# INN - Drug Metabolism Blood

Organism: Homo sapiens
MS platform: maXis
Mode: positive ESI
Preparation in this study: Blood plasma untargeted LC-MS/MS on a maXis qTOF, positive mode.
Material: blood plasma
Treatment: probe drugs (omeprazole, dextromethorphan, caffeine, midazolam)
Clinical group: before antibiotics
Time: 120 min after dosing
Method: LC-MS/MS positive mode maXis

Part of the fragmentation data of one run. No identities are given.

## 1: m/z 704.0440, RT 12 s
{"mzs": [128.8866, 214.9190, 220.9341, 232.9244, 261.9976, 288.9196, 318.8715, 350.8594, 351.0351, 460.8554, 462.9713, 474.8184, 572.8293, 584.8600, 609.9125, 643.9108, 644.0107, 645.0176],
 "intensities": [7, 7, 10, 7, 7, 7, 8, 6, 6, 7, 8, 8, 6, 6, 6, 8, 100, 24]}

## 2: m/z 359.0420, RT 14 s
{"mzs": [96.9220, 112.8943, 114.8913, 199.9889, 204.0233, 205.0233, 226.0067, 232.8905, 255.0282, 269.0509, 271.0556, 287.0547, 297.0414, 301.0343, 302.0396, 313.0451, 315.0557, 359.0418],
 "intensities": [4, 4, 3, 7, 4, 3, 3, 3, 6, 14, 2, 4, 2, 7, 3, 2, 8, 100]}

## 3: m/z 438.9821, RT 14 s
{"mzs": [80.9465, 82.9445, 84.0782, 150.0116, 164.9218, 191.0396, 196.8612, 198.8583, 199.9892, 249.9604, 254.8230, 256.8194, 258.8200, 381.0262, 390.9337, 397.0060, 403.0058, 404.0093],
 "intensities": [16, 10, 4, 7, 4, 5, 5, 5, 5, 4, 5, 3, 4, 25, 5, 8, 100, 19]}

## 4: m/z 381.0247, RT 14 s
{"mzs": [80.9465, 82.9442, 164.9272, 196.8594, 199.9907, 203.0513, 204.0558, 206.8960, 207.0114, 209.0070, 214.8876, 224.9198, 243.0344, 256.8228, 264.8509, 266.8428, 337.0388, 381.0249],
 "intensities": [15, 17, 18, 10, 19, 100, 11, 13, 9, 10, 6, 8, 6, 11, 7, 6, 11, 72]}

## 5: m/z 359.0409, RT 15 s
{"mzs": [98.9155, 146.0181, 177.9847, 178.0089, 189.0570, 199.9896, 204.0237, 228.0158, 255.0349, 257.0426, 269.0462, 271.0645, 272.0654, 287.0545, 301.0334, 313.0313, 315.0540, 359.0410],
 "intensities": [1, 2, 1, 1, 3, 8, 6, 1, 3, 2, 20, 2, 1, 3, 10, 4, 3, 100]}

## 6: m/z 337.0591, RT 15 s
{"mzs": [132.0014, 160.0328, 175.0435, 178.0058, 203.0732, 204.0219, 217.0556, 221.0814, 222.0897, 233.0474, 235.0659, 247.0638, 248.0636, 261.0437, 275.0543, 279.0561, 280.0589, 337.0590],
 "intensities": [2, 1, 3, 4, 5, 11, 2, 1, 2, 3, 1, 5, 1, 2, 1, 10, 1, 100]}

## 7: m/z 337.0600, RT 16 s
{"mzs": [132.0005, 138.0511, 146.0171, 160.0326, 164.0283, 175.0455, 178.0079, 203.0756, 204.0231, 217.0511, 221.0842, 233.0440, 247.0634, 275.0539, 279.0552, 280.0571, 293.0721, 337.0608],
 "intensities": [3, 2, 2, 2, 1, 1, 3, 5, 11, 2, 2, 3, 2, 1, 13, 1, 1, 100]}

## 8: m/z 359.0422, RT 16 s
{"mzs": [132.0005, 173.0350, 178.0064, 178.0534, 199.9894, 204.0211, 205.0247, 226.0075, 243.0314, 255.0305, 257.0427, 269.0466, 270.0520, 271.0661, 287.0573, 301.0378, 315.0500, 359.0416],
 "intensities": [3, 1, 2, 1, 5, 4, 1, 3, 4, 3, 3, 19, 2, 1, 5, 8, 5, 100]}

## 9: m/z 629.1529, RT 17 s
{"mzs": [204.0234, 315.0797, 337.0611, 338.0632, 629.1536],
 "intensities": [3, 12, 100, 12, 7]}

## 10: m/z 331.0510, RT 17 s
{"mzs": [104.9903, 108.9673, 158.9964, 181.0642, 183.0462, 199.0718, 203.0484, 207.0436, 218.0284, 225.0512, 226.0503, 231.0651, 243.0667, 261.0893, 287.0542, 289.0370, 305.0699, 331.0511],
 "intensities": [3, 2, 3, 2, 2, 3, 3, 5, 2, 8, 3, 4, 3, 3, 12, 4, 13, 100]}

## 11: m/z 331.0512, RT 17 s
{"mzs": [150.8394, 181.0656, 198.0046, 203.0500, 207.0387, 225.0540, 235.0968, 243.0620, 257.0731, 261.0597, 261.1375, 269.0414, 287.0481, 289.0370, 305.0629, 306.0701, 314.0474, 331.0500],
 "intensities": [3, 4, 3, 5, 5, 10, 3, 9, 3, 3, 2, 4, 10, 3, 10, 5, 3, 100]}

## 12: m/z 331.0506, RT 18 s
{"mzs": [96.9226, 128.0081, 150.9772, 162.9528, 197.0574, 235.0973, 249.0645, 251.0272, 254.9301, 261.0769, 262.0403, 269.0461, 276.0331, 287.0467, 288.0604, 291.0446, 305.0582, 331.0508],
 "intensities": [3, 5, 4, 3, 5, 4, 4, 4, 5, 5, 4, 11, 4, 8, 4, 5, 15, 100]}

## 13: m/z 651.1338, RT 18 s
{"mzs": [269.0453, 315.0788, 316.0821, 331.0569, 337.0595, 359.0420, 360.0443, 375.0103, 403.0005, 438.9826, 651.1349],
 "intensities": [4, 100, 14, 2, 2, 79, 6, 2, 2, 2, 32]}

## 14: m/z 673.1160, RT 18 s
{"mzs": [199.9861, 219.0249, 255.0337, 315.0791, 316.0842, 331.0482, 337.0602, 338.0627, 353.0347, 359.0411, 381.0230, 397.0011, 418.9820, 454.9538, 456.9499, 460.9631, 671.0851, 673.1178],
 "intensities": [6, 4, 5, 57, 10, 6, 100, 12, 4, 7, 30, 7, 6, 7, 4, 6, 4, 94]}

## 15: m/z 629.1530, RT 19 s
{"mzs": [279.0578, 315.0778, 337.0602, 338.0658, 629.1558],
 "intensities": [2, 14, 100, 14, 9]}

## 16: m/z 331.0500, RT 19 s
{"mzs": [125.1081, 150.9734, 172.0259, 188.0236, 199.0420, 217.0585, 218.0312, 225.0487, 235.0508, 243.0641, 261.0767, 269.0426, 287.0511, 288.0580, 289.0261, 305.0635, 306.0632, 331.0508],
 "intensities": [3, 5, 2, 3, 3, 3, 3, 8, 3, 7, 3, 8, 14, 3, 3, 18, 5, 100]}

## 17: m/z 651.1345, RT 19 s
{"mzs": [199.9897, 269.0476, 315.0779, 316.0813, 317.0835, 337.0521, 359.0420, 360.0416, 651.1377],
 "intensities": [2, 4, 100, 10, 3, 5, 68, 8, 36]}

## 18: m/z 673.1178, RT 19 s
{"mzs": [279.0557, 312.7733, 315.0779, 316.0541, 316.0816, 337.0590, 338.0639, 377.0064, 378.1025, 381.0226, 383.1077, 418.9836, 440.9645, 460.9681, 494.9523, 598.0027, 671.0981, 673.1168],
 "intensities": [6, 4, 96, 4, 6, 70, 20, 4, 5, 33, 4, 11, 5, 3, 4, 4, 4, 100]}

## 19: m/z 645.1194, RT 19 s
{"mzs": [269.0456, 315.0770, 352.9662, 353.0308, 354.0369, 355.0348, 359.0391, 371.0318, 478.9885, 484.9689, 645.1236],
 "intensities": [3, 12, 4, 100, 14, 10, 3, 9, 3, 3, 18]}

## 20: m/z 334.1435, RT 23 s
{"mzs": [96.9208, 140.9965, 165.0544, 179.0349, 189.0613, 194.0098, 202.0581, 203.0508, 204.0246, 204.0603, 205.0509, 221.0961, 226.0532, 230.0659, 275.0347, 306.0257, 319.0318, 332.0516],
 "intensities": [15, 15, 14, 16, 13, 14, 14, 100, 29, 49, 15, 14, 13, 14, 19, 11, 11, 13]}

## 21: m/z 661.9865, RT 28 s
{"mzs": [164.9902, 220.0618, 241.0619, 315.0777, 316.0795, 331.9525, 332.0438, 349.0475, 371.0443, 381.0193, 393.9648, 419.0442, 508.5293, 530.8915, 534.5451, 549.9893, 622.0240, 659.9894],
 "intensities": [10, 13, 12, 36, 12, 11, 10, 9, 14, 10, 17, 10, 11, 12, 11, 12, 36, 100]}

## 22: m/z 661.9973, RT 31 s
{"mzs": [203.0542, 204.0549, 219.0210, 254.8176, 315.0673, 359.0463, 368.9835, 418.9973, 422.9242, 537.9931, 546.0015, 546.0552, 570.7100, 576.0196, 622.0228, 659.8881, 659.9852, 661.9899],
 "intensities": [8, 11, 13, 8, 12, 17, 8, 11, 9, 12, 8, 9, 8, 9, 27, 11, 100, 12]}

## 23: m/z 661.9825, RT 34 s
{"mzs": [82.9451, 196.0886, 213.0780, 229.0585, 253.0537, 315.0407, 315.0813, 337.0677, 368.9988, 387.0078, 430.0806, 540.9945, 585.4623, 620.9164, 621.9842, 622.0214, 647.1198, 659.9838],
 "intensities": [7, 7, 5, 13, 8, 5, 10, 5, 6, 5, 5, 6, 7, 6, 5, 22, 8, 100]}

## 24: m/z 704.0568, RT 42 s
{"mzs": [82.9424, 88.1126, 374.9995, 497.8848, 526.0965, 530.9739, 540.9937, 542.9559, 550.9020, 555.0617, 556.9724, 602.0259, 622.0239, 644.0103, 645.0100, 647.0206, 666.3141, 667.7339],
 "intensities": [3, 3, 3, 3, 3, 3, 2, 3, 3, 3, 3, 3, 6, 100, 23, 3, 3, 3]}

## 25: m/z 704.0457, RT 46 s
{"mzs": [80.9504, 83.0244, 330.9295, 336.8521, 381.8038, 436.8429, 485.9708, 603.0137, 629.8749, 643.5406, 644.0100, 645.0103, 646.0162, 646.0695],
 "intensities": [4, 3, 4, 3, 3, 2, 3, 4, 3, 2, 100, 26, 4, 2]}

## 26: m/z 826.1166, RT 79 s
{"mzs": [164.9537, 175.0342, 188.0708, 205.0958, 206.0939, 250.0628, 446.8682, 520.0687, 542.7487, 622.0279, 622.1855, 623.0165, 644.0031, 656.0502, 692.7939, 706.9407, 762.9545, 791.0488],
 "intensities": [6, 9, 34, 49, 12, 7, 6, 6, 8, 100, 7, 15, 19, 10, 7, 8, 7, 6]}

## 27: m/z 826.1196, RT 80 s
{"mzs": [186.9605, 188.0767, 205.0956, 206.0869, 208.0943, 226.9467, 270.0028, 512.1100, 567.8824, 621.9335, 622.0283, 623.0284, 649.1463, 658.3943, 707.0771, 719.2153, 737.7868, 745.9163],
 "intensities": [5, 17, 26, 4, 6, 7, 6, 5, 5, 14, 100, 16, 5, 7, 4, 5, 7, 7]}

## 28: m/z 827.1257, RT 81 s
{"mzs": [146.0585, 188.0723, 205.0980, 206.0947, 226.9718, 249.0612, 378.9388, 411.9109, 518.0118, 555.9468, 615.0319, 622.0292, 622.5463, 623.0297, 644.0070, 672.8032, 693.9340, 710.1952],
 "intensities": [5, 23, 43, 8, 3, 8, 4, 3, 4, 5, 4, 100, 3, 12, 8, 4, 5, 4]}

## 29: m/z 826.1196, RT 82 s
{"mzs": [159.0865, 188.0710, 205.0974, 206.0991, 209.1161, 477.9879, 518.9628, 539.7087, 539.9977, 621.9633, 622.0291, 622.5032, 623.0325, 644.8014, 708.8777, 709.9263, 730.7293, 765.4869],
 "intensities": [4, 12, 26, 7, 4, 4, 3, 3, 4, 3, 100, 5, 8, 4, 3, 3, 5, 3]}

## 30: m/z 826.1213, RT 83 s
{"mzs": [130.8613, 144.0796, 188.0668, 205.0961, 227.0734, 249.0515, 330.9467, 366.3894, 477.9868, 558.0180, 621.9070, 622.0283, 623.0249, 624.0269, 632.9635, 643.9943, 692.8767, 746.4196],
 "intensities": [4, 4, 38, 32, 3, 4, 3, 4, 4, 3, 4, 100, 17, 7, 4, 6, 4, 3]}

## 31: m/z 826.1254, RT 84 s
{"mzs": [130.0968, 149.0188, 188.0663, 205.0997, 206.0988, 250.0647, 316.9328, 331.0410, 357.0396, 402.4932, 539.9987, 611.0177, 614.9806, 622.0275, 623.0282, 633.1707, 751.3454, 765.9871],
 "intensities": [5, 4, 26, 11, 14, 5, 5, 4, 4, 5, 8, 6, 5, 100, 28, 4, 5, 5]}

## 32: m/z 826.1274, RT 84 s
{"mzs": [188.0697, 189.0721, 190.0807, 205.0966, 206.0988, 228.9991, 333.0348, 353.9550, 395.9561, 413.9830, 540.0153, 622.0268, 622.1132, 623.0382, 644.0287, 695.2056, 705.0185, 706.9962],
 "intensities": [16, 7, 4, 47, 20, 5, 4, 4, 5, 5, 4, 100, 4, 7, 5, 4, 4, 4]}

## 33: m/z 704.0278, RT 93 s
{"mzs": [120.9148, 288.9354, 320.8757, 373.8647, 384.8414, 420.9132, 444.8246, 473.0172, 484.9337, 598.8490, 598.9202, 602.0331, 643.9066, 644.0107, 644.9333, 645.0157, 646.0073, 649.5966],
 "intensities": [3, 6, 3, 4, 2, 3, 2, 2, 2, 3, 4, 7, 3, 100, 4, 29, 10, 5]}

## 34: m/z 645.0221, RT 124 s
{"mzs": [247.9758, 404.0089, 428.7625, 428.9180, 453.8644, 520.0578, 527.7922, 531.0845, 547.4782, 554.7107, 562.0075, 618.9129, 645.0165],
 "intensities": [19, 13, 14, 19, 19, 13, 14, 19, 18, 10, 14, 20, 100]}

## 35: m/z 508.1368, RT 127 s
{"mzs": [135.0069, 136.0753, 151.0974, 166.0127, 168.0984, 198.0334, 198.0574, 199.0557, 201.0527, 277.0862, 317.1091, 362.9041, 384.9568, 390.8050, 446.9742, 463.0071, 484.9415, 508.1417],
 "intensities": [8, 8, 31, 8, 28, 20, 100, 16, 8, 7, 9, 9, 7, 6, 10, 6, 7, 11]}

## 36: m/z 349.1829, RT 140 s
{"mzs": [84.9456, 145.0273, 147.9798, 165.0229, 177.0501, 181.0133, 198.9962, 199.0235, 232.9849, 244.9836, 262.9875, 266.9041, 277.0880, 286.0098, 287.0065, 304.0275, 305.1768, 349.1814],
 "intensities": [6, 5, 6, 6, 9, 4, 8, 5, 4, 19, 17, 5, 5, 11, 8, 4, 7, 100]}

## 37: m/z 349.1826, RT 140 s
{"mzs": [150.9722, 158.9681, 163.0012, 166.7988, 179.0232, 181.0172, 199.0251, 232.9842, 267.9872, 281.0003, 282.0008, 282.9989, 286.0118, 299.0101, 301.2174, 307.1537, 322.0294, 349.1842],
 "intensities": [10, 9, 21, 7, 11, 15, 9, 11, 7, 22, 10, 9, 9, 11, 13, 7, 9, 100]}

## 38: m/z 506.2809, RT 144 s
{"mzs": [102.0505, 110.0673, 129.1066, 130.0455, 265.0555, 279.1381, 395.2213, 406.9075, 435.4918, 448.4976, 459.9139, 464.2370, 482.9134, 483.9978, 488.3228, 497.5223, 501.2372, 506.2825],
 "intensities": [11, 9, 11, 11, 12, 10, 9, 9, 11, 14, 25, 11, 13, 13, 27, 15, 19, 100]}

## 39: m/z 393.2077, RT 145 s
{"mzs": [116.0698, 165.9896, 178.1250, 217.1291, 219.0561, 228.9013, 268.9463, 270.9575, 288.9706, 302.9778, 306.9781, 324.9900, 328.0737, 328.9890, 332.8473, 349.0019, 393.2080],
 "intensities": [6, 5, 6, 4, 5, 6, 8, 5, 6, 4, 6, 11, 3, 7, 5, 5, 100]}

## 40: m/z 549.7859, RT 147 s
{"mzs": [110.0698, 159.0881, 175.1129, 178.0790, 201.1167, 234.0940, 243.1093, 279.0338, 296.1508, 297.1483, 313.1849, 324.1574, 378.1245, 409.2581, 467.7464, 488.2409, 523.1124, 549.7872],
 "intensities": [29, 7, 4, 5, 4, 5, 4, 5, 11, 5, 4, 4, 4, 5, 4, 4, 4, 100]}

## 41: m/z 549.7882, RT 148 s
{"mzs": [86.0717, 110.0683, 169.0755, 175.1177, 296.1458, 297.1574, 306.1338, 324.1413, 325.1430, 341.1807, 387.0283, 416.7566, 453.1828, 470.3095, 481.2630, 540.7740, 541.2781, 549.7883],
 "intensities": [4, 14, 8, 5, 22, 4, 4, 8, 4, 4, 6, 3, 4, 4, 4, 9, 4, 100]}

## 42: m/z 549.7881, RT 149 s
{"mzs": [83.0204, 110.0715, 159.0994, 175.1151, 179.0254, 207.0831, 269.1810, 296.1493, 324.1397, 324.1601, 326.9898, 366.9770, 372.8973, 439.0143, 440.9822, 487.2614, 488.3143, 549.7895],
 "intensities": [5, 21, 5, 8, 5, 5, 6, 12, 6, 5, 6, 5, 6, 5, 5, 4, 5, 100]}

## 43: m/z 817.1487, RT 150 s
{"mzs": [195.0999, 196.1288, 197.1294, 199.1274, 317.9476, 370.8354, 390.7489, 492.8983, 543.0417, 644.0115, 648.7327, 663.5389, 675.7270, 684.3575, 690.9012, 716.9685, 752.7473, 803.2382],
 "intensities": [9, 100, 28, 6, 8, 7, 10, 6, 7, 28, 6, 8, 6, 11, 7, 8, 7, 11]}

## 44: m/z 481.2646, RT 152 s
{"mzs": [175.0339, 204.9814, 226.9421, 250.9095, 287.1792, 302.9655, 311.9417, 346.9874, 359.0135, 364.0160, 418.8760, 432.9797, 441.1429, 481.2617],
 "intensities": [4, 6, 7, 8, 7, 9, 6, 12, 6, 7, 5, 6, 7, 100]}

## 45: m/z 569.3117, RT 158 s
{"mzs": [80.9485, 173.1296, 250.9792, 373.9724, 448.9142, 450.2073, 466.1971, 486.1314, 505.8448, 510.9988, 526.8640, 566.9496, 567.2823, 569.3127],
 "intensities": [7, 12, 11, 13, 10, 7, 8, 8, 6, 6, 6, 9, 8, 100]}

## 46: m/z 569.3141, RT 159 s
{"mzs": [171.1504, 316.0834, 319.1037, 326.8219, 336.0048, 353.2262, 366.1398, 376.9832, 384.9943, 458.6972, 466.3489, 469.9365, 510.0262, 549.3269, 565.6105, 567.3225, 567.4969, 569.3162],
 "intensities": [7, 7, 10, 6, 7, 7, 9, 7, 9, 7, 9, 9, 6, 9, 13, 7, 11, 100]}

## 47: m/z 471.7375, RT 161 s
{"mzs": [86.0965, 87.0999, 132.0999, 135.0006, 218.9607, 228.0964, 245.1853, 288.0459, 324.1462, 325.1450, 336.0062, 336.1500, 349.6674, 390.8896, 397.1841, 408.8885, 453.1822, 454.1944],
 "intensities": [100, 12, 23, 17, 11, 17, 11, 15, 12, 12, 11, 15, 17, 13, 20, 10, 12, 16]}

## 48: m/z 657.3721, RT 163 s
{"mzs": [225.0856, 234.0455, 278.8891, 352.6761, 374.1082, 411.0422, 492.8123, 498.9567, 516.8934, 521.1095, 525.1856, 532.8970, 544.9733, 557.8659, 595.8803, 596.2747, 609.9393, 657.3636],
 "intensities": [7, 5, 9, 10, 7, 9, 7, 10, 7, 8, 7, 5, 6, 10, 6, 8, 6, 100]}

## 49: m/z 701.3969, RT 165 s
{"mzs": [132.9871, 185.0923, 216.8891, 231.0987, 376.8925, 407.1736, 416.8410, 429.8114, 440.8281, 444.8865, 472.0679, 490.9116, 501.9763, 516.8875, 644.0095, 645.0116, 695.6410, 701.3912],
 "intensities": [3, 5, 3, 5, 4, 4, 4, 3, 3, 3, 4, 4, 4, 3, 100, 18, 6, 16]}

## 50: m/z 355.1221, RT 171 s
{"mzs": [120.0800, 149.0797, 236.8724, 237.0949, 239.1065, 262.9056, 269.0504, 281.1109, 282.1142, 295.1105, 297.1489, 311.0323, 328.1137, 348.0546, 353.1581, 353.1937, 353.2478, 355.1195],
 "intensities": [5, 14, 9, 9, 7, 10, 7, 10, 17, 8, 31, 6, 7, 7, 8, 12, 6, 100]}

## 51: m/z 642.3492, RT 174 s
{"mzs": [226.9431, 311.1992, 338.8825, 375.0689, 376.8071, 378.9704, 386.8663, 397.2009, 404.8892, 412.2858, 413.2806, 430.2727, 437.2086, 508.1683, 517.0774, 524.7192, 554.8466, 602.0410],
 "intensities": [34, 40, 47, 33, 49, 43, 37, 39, 44, 100, 46, 74, 57, 44, 54, 36, 43, 73]}

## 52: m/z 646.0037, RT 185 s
{"mzs": [135.0049, 142.9354, 218.2751, 226.9301, 239.1903, 424.9047, 434.8611, 466.8682, 470.2900, 518.8189, 530.9791, 541.2796, 581.7786, 582.8864, 583.1718, 585.2435, 601.1279, 644.0109],
 "intensities": [9, 10, 13, 8, 9, 6, 7, 9, 7, 8, 9, 8, 10, 7, 8, 10, 8, 100]}

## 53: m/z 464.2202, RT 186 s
{"mzs": [141.0173, 143.9951, 227.1131, 231.1009, 276.8130, 297.1246, 298.1288, 320.1330, 333.0831, 333.1748, 343.1491, 344.8098, 362.9550, 386.1800, 387.1667, 390.1826, 402.9727, 464.2181],
 "intensities": [5, 7, 6, 4, 7, 11, 6, 4, 5, 6, 6, 5, 4, 5, 4, 4, 3, 100]}

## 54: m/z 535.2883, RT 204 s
{"mzs": [195.0566, 216.9344, 244.9052, 264.9369, 278.1316, 328.1144, 359.2541, 360.2586, 361.2331, 421.2513, 445.1562, 446.1615, 488.1908, 491.4924, 499.2351, 504.1863, 509.1832, 535.2924],
 "intensities": [9, 7, 13, 9, 9, 7, 100, 25, 17, 8, 11, 10, 10, 7, 8, 7, 12, 91]}

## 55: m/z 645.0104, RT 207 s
{"mzs": [250.8771, 254.1116, 284.2457, 315.1266, 352.8187, 380.8355, 381.1945, 413.3051, 414.2995, 414.3302, 431.3178, 432.3320, 433.0605, 472.3080, 521.8602, 580.0505, 607.3469, 608.2702],
 "intensities": [25, 34, 23, 24, 27, 32, 23, 100, 53, 24, 98, 34, 24, 24, 23, 30, 30, 22]}

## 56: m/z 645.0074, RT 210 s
{"mzs": [189.0984, 201.0010, 263.1263, 271.2097, 310.0294, 316.9022, 326.9626, 340.8420, 391.0166, 403.0510, 471.3036, 472.2895, 490.9586, 493.8366, 502.8975, 585.1641, 632.2770, 644.9991],
 "intensities": [70, 54, 78, 57, 59, 57, 52, 54, 54, 65, 63, 69, 63, 100, 56, 93, 65, 81]}

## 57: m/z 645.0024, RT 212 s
{"mzs": [308.1880, 341.0223, 341.9577, 350.8307, 354.8814, 370.8271, 385.9650, 413.3400, 422.9944, 426.0460, 458.0521, 464.8056, 470.2863, 526.9114, 527.0173, 555.1578, 590.2571, 642.6258],
 "intensities": [58, 84, 56, 63, 88, 70, 65, 77, 58, 91, 77, 56, 60, 58, 84, 100, 58, 65]}

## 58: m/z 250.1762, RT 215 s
{"mzs": [92.9185, 190.8431, 216.0246, 217.0990, 246.9238, 250.1765],
 "intensities": [7, 5, 7, 7, 3, 100]}

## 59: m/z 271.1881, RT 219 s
{"mzs": [90.0587, 122.0724, 219.0520, 236.8774, 248.9952, 251.2018, 256.1572, 271.1870],
 "intensities": [6, 5, 4, 7, 7, 7, 9, 100]}

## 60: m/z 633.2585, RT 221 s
{"mzs": [196.1102, 231.1054, 239.1173, 253.1398, 253.1947, 255.1220, 284.1091, 289.1068, 299.1388, 301.1366, 371.1626, 408.9350, 429.1631, 454.3176, 457.3281, 469.9870, 515.2105, 550.9886],
 "intensities": [14, 17, 18, 14, 13, 14, 14, 12, 100, 12, 15, 13, 40, 14, 15, 13, 14, 15]}
